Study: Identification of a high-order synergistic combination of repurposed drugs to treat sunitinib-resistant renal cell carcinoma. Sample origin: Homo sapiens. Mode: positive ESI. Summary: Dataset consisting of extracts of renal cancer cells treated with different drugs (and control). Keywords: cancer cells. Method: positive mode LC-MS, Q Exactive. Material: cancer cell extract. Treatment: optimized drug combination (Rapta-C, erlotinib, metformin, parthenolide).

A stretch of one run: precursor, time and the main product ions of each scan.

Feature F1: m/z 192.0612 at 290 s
Product m/z	128.019	146.029	100.024	110.008	105.003	86.993	118.035	151.035	82.014	68.983
height	100	34	15	9	7	7	7	7	6	4

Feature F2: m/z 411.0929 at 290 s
Product m/z	411.093	232.927	250.938	364.919	346.907	204.933	214.917	186.922	158.927	90.977
height	100	46	43	18	15	10	8	7	6	6

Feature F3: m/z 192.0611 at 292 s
Product m/z	128.019	146.029	100.024	110.008	105.003	86.993	82.014	118.035	151.035	68.983
height	100	34	16	10	8	7	6	6	6	4

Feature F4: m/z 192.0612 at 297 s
Product m/z	128.019	146.029	100.024	110.008	86.993	105.003	118.035	151.035	82.014	68.983
height	100	35	16	9	8	7	7	6	6	4

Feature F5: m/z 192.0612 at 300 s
Product m/z	128.019	146.029	100.024	110.008	105.003	151.035	86.993	118.035	82.014	68.982
height	100	32	17	10	7	7	7	7	6	4

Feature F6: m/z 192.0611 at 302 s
Product m/z	128.019	146.029	100.024	110.008	86.993	105.003	118.035	151.035	82.014	68.983
height	100	33	17	9	8	7	6	6	6	4

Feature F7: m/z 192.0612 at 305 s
Product m/z	128.019	146.029	100.024	110.008	105.003	86.993	118.035	151.035	82.014	68.983
height	100	33	16	10	8	7	7	6	6	5

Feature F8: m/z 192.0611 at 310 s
Product m/z	128.019	146.029	100.024	110.008	86.993	105.003	151.035	118.035	82.014	68.983
height	100	33	16	10	7	7	7	7	6	4

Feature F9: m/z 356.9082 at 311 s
Product m/z	90.977	220.934	288.920	157.179	348.093	328.892	118.966	115.156	181.155	56.981
height	100	43	42	5	5	5	5	4	4	4

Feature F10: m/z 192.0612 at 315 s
Product m/z	128.019	146.029	100.024	110.008	105.003	86.993	118.035	151.035	82.014	68.983
height	100	33	16	10	7	7	6	6	6	4

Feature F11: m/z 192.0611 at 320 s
Product m/z	128.019	146.029	100.024	110.008	86.993	105.003	151.035	118.034	82.014	68.983
height	100	34	16	10	7	7	7	6	6	4

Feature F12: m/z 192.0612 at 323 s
Product m/z	128.019	146.029	100.024	110.008	86.993	105.003	118.034	151.035	82.014	68.983
height	100	32	16	11	8	7	7	7	6	4

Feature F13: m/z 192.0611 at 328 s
Product m/z	128.019	146.029	100.024	110.008	86.993	105.003	151.035	82.014	118.035	68.983
height	100	33	16	10	8	8	7	7	7	4

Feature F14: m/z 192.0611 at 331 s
Product m/z	128.019	146.029	100.024	110.008	105.003	151.035	86.993	82.014	118.035	68.983
height	100	34	15	10	8	8	7	6	6	4

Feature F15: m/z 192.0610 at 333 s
Product m/z	128.019	146.029	100.024	110.008	105.003	86.993	151.035	118.035	82.014	68.983
height	100	34	16	10	8	7	7	7	6	4

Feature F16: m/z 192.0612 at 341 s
Product m/z	128.019	146.029	100.024	110.008	86.993	151.035	105.003	82.014	118.034	68.983
height	100	33	16	11	7	7	7	6	6	4

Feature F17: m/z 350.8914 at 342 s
Product m/z	90.977	286.932	151.096	89.060	282.904	300.916	220.934	268.922	232.927	258.936
height	100	60	56	54	31	21	14	12	10	9

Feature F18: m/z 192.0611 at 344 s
Product m/z	128.019	146.029	100.024	110.008	105.003	86.993	151.035	118.035	82.014	68.983
height	100	32	16	10	7	7	7	7	6	4

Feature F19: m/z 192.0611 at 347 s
Product m/z	128.019	146.029	100.024	110.008	86.993	105.003	151.035	82.014	118.034	68.983
height	100	34	16	10	7	7	7	6	6	4

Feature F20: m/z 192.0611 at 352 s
Product m/z	128.019	146.029	100.024	110.008	151.035	86.993	105.003	82.014	118.035	68.983
height	100	34	15	10	7	7	7	6	6	4

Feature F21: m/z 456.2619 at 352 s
Product m/z	313.204	331.215	415.235	295.193	369.230	56.965	314.208	149.012	131.001	336.220
height	100	57	53	16	10	6	4	4	4	3

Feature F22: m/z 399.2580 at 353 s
Product m/z	161.029	399.258	133.034	333.249	151.044	143.893	326.107	164.853	69.932	69.991
height	100	40	16	9	5	5	5	5	4	4

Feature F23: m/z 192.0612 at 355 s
Product m/z	128.019	146.029	100.024	110.008	105.003	151.035	86.993	118.035	82.014	68.983
height	100	34	16	10	8	7	7	7	6	4

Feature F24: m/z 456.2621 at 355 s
Product m/z	313.204	415.235	331.214	295.193	369.230	56.965	314.210
height	100	59	59	16	7	6	4

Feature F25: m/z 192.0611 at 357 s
Product m/z	128.019	146.029	100.024	110.008	151.035	105.003	86.993	82.014	118.035	68.983
height	100	34	16	9	8	7	7	6	6	4

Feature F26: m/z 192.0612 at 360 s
Product m/z	128.019	146.029	100.024	110.008	86.993	151.035	105.003	82.014	118.035	68.983
height	100	33	16	10	8	7	7	7	6	5

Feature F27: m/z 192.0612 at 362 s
Product m/z	128.019	146.029	100.024	110.008	151.035	105.003	86.993	118.035	82.014	68.983
height	100	33	16	10	7	7	7	6	6	4

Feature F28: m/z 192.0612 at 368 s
Product m/z	128.019	146.029	100.024	110.008	105.003	82.014	86.993	151.035	118.034	68.983
height	100	31	16	10	7	7	7	6	6	4

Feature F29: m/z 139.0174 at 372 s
Product m/z	56.965	98.071	122.071	81.045	116.972	97.991	97.076	121.039	57.045
height	100	40	11	7	6	5	5	5	4

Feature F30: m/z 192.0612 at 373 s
Product m/z	128.019	146.029	100.024	110.008	105.003	151.035	86.993	118.034	82.014	68.982
height	100	33	17	10	8	7	7	6	5	4

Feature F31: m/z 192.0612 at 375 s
Product m/z	128.019	146.029	100.024	110.008	151.035	105.003	86.993	118.035	82.014	68.982
height	100	36	15	9	8	7	7	7	6	4

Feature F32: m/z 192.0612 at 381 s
Product m/z	128.019	146.029	100.024	110.008	151.035	105.003	118.035	86.993	82.014	68.983
height	100	33	16	10	8	7	7	7	6	4

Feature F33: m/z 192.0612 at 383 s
Product m/z	128.019	146.029	100.024	110.008	151.035	86.993	105.003	118.035	82.014	68.983
height	100	36	15	10	8	7	7	7	6	4

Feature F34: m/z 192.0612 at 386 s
Product m/z	128.019	146.029	100.024	110.008	151.035	105.003	86.993	118.034	82.014	68.983
height	100	32	17	10	8	8	7	6	6	3

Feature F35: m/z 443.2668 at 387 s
Product m/z	341.235	443.267	359.247	323.226	56.965	90.976	166.901
height	100	44	35	22	9	9	9

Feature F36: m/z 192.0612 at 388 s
Product m/z	128.019	146.029	100.024	110.008	151.035	105.003	118.035	82.014	86.993	68.982
height	100	33	16	11	7	7	7	7	7	4

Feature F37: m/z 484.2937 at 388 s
Product m/z	341.235	443.266	359.245	323.224	397.260	133.100	342.238	56.965	444.270	364.252
height	100	51	38	24	11	8	6	5	4	4

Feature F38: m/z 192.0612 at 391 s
Product m/z	128.019	146.029	100.024	110.008	151.035	105.003	118.034	82.014	86.993	68.983
height	100	32	14	11	8	8	7	7	6	4

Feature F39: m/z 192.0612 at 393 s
Product m/z	128.019	146.029	100.024	110.008	105.003	151.035	118.034	86.993	82.014	68.982
height	100	32	16	10	8	7	7	7	6	4

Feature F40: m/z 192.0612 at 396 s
Product m/z	128.019	146.029	100.024	110.008	105.003	151.035	86.993	118.035	82.014	68.983
height	100	32	15	11	8	8	7	7	5	4

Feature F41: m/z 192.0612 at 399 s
Product m/z	128.019	146.029	100.024	110.008	105.003	151.035	86.993	118.035	82.014	68.983
height	100	34	17	9	8	8	7	6	6	5

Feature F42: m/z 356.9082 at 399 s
Product m/z	90.977	288.921	220.933	331.105	173.939	136.101	53.967
height	100	65	51	4	4	4	4

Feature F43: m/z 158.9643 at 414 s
Product m/z	90.977	72.081	100.076	118.040
height	100	6	5	4

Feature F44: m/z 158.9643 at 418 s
Product m/z	90.977	72.081	87.056	66.034
height	100	7	5	3

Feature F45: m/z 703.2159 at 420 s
Product m/z	184.074	91.058	73.048	299.062	285.010	223.065	167.056	356.071	371.103	225.043
height	100	63	33	29	29	19	19	18	18	17

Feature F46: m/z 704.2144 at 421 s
Product m/z	184.074	91.058	86.097	73.048	299.063	285.011	125.000	359.030	300.064	371.102
height	100	24	21	16	11	10	10	7	7	7

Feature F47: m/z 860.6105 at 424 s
Product m/z	441.299	442.301	262.253	184.073	86.097	860.616	315.157	518.497	463.934	143.031
height	100	71	24	9	6	6	6	5	4	3

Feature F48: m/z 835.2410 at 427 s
Product m/z	184.074	91.058	86.097	125.000	73.048	355.071	167.055	299.062	356.071	357.068
height	100	22	21	11	9	9	8	7	7	7

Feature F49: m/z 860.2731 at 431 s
Product m/z	441.298	442.303	860.261	184.074	146.983	384.323	488.729	86.097	259.317	74.983
height	100	29	9	8	8	7	6	6	6	5

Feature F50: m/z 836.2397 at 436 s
Product m/z	184.074	86.097	91.058	125.000	73.047	167.056	357.069	60.082	299.063	301.062
height	100	16	14	13	6	5	5	5	4	4

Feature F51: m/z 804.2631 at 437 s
Product m/z	184.073	86.097	125.000	60.081	446.243	131.994	134.993
height	100	22	10	4	4	4	3

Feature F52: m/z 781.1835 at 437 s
Product m/z	184.073	781.186	86.097	125.000	91.058	777.633	146.981	60.082	453.956	287.005
height	100	67	16	10	6	4	4	4	4	4

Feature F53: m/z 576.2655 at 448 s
Product m/z	535.239	87.092	519.207	331.051	536.242	576.265	503.173
height	100	34	29	9	8	5	4

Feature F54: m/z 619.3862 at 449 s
Product m/z	85.076	165.008	131.081	535.238	537.234	123.981	519.208	175.004	146.998
height	100	35	24	17	10	10	5	3	3

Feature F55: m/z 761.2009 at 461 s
Product m/z	184.073	91.058	299.061	73.047	355.069	285.009	371.101	225.042	372.102	86.097
height	100	59	30	30	28	28	27	26	18	18

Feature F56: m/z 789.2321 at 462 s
Product m/z	184.073	86.097	125.000	185.076	60.081
height	100	20	10	9	4

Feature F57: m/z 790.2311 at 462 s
Product m/z	184.073	86.097	125.000	185.077	60.081	237.080	355.069	582.091	91.057
height	100	20	12	9	4	4	4	3	3

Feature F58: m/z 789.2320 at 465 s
Product m/z	184.073	86.097	125.000	185.077	60.081
height	100	15	10	6	4

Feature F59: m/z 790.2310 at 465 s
Product m/z	184.073	86.097	125.000	185.077	60.081
height	100	17	11	7	4

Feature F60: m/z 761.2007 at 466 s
Product m/z	184.073	91.058	299.061	371.101	86.097	73.047	285.009	355.069	225.043	125.000
height	100	27	18	16	15	14	12	12	11	10
